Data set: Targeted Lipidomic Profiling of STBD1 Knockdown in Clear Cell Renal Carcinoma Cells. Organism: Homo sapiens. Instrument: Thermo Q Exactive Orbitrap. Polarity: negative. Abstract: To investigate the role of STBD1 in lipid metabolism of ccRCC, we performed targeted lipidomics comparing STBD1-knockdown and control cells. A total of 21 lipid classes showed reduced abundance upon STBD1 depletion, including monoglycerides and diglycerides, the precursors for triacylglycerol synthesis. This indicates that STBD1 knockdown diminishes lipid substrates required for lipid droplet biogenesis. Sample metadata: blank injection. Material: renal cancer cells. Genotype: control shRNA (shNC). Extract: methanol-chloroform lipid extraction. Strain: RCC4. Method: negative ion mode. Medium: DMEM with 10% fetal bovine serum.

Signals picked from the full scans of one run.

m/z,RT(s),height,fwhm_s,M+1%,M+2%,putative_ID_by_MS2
297.7333,43,8.5e5,8,-,-,
319.8173,43,5.1e5,25,-,-,
321.8141,43,5.0e5,6,17,-,
261.7751,43,2.6e5,6,-,-,
212.9104,44,1.7e6,6,-,-,
216.8533,44,6.7e5,9,-,-,
234.8196,44,4.6e5,11,15,28,
268.0769,46,2.5e6,5,-,-,
248.9604,47,4.6e6,5,-,-,
243.0621,47,4.5e6,6,-,-,
306.9193,47,1.3e6,5,-,-,
335.0612,47,1.2e6,5,15,-,
238.9315,47,9.3e5,5,-,-,
333.0934,47,8.9e5,5,-,-,
289.0679,47,6.3e5,6,-,-,
225.0612,47,5.7e5,6,-,-,
403.0469,47,5.2e5,5,-,-,
248.0539,47,4.7e5,6,-,-,
367.1053,47,4.6e5,6,-,-,
387.1147,47,3.0e5,5,-,-,
203.0200,47,2.8e5,5,-,-,
242.0799,47,2.6e5,8,-,-,
341.1088,47,2.3e5,6,-,-,
271.0052,47,2.0e5,6,-,-,
214.0483,47,2.0e5,8,-,-,
257.0759,47,2.0e5,8,-,-,
277.0737,49,3.9e6,6,-,-,
201.0376,49,1.2e6,5,-,-,
276.0775,49,9.6e5,5,-,-,
213.0490,49,8.1e5,6,-,-,
266.0843,49,7.0e5,5,21,-,
230.0644,49,6.8e5,8,-,-,
270.9893,49,6.2e5,6,-,-,
236.0151,49,4.5e5,5,-,-,
394.0998,49,3.5e5,5,-,-,
302.1011,49,2.8e5,9,-,-,C9H21NO8P-
292.9870,49,2.4e5,5,-,-,
458.8681,49,2.1e5,5,-,-,
216.0682,49,2.1e5,5,-,-,
217.0522,49,1.9e5,5,-,-,
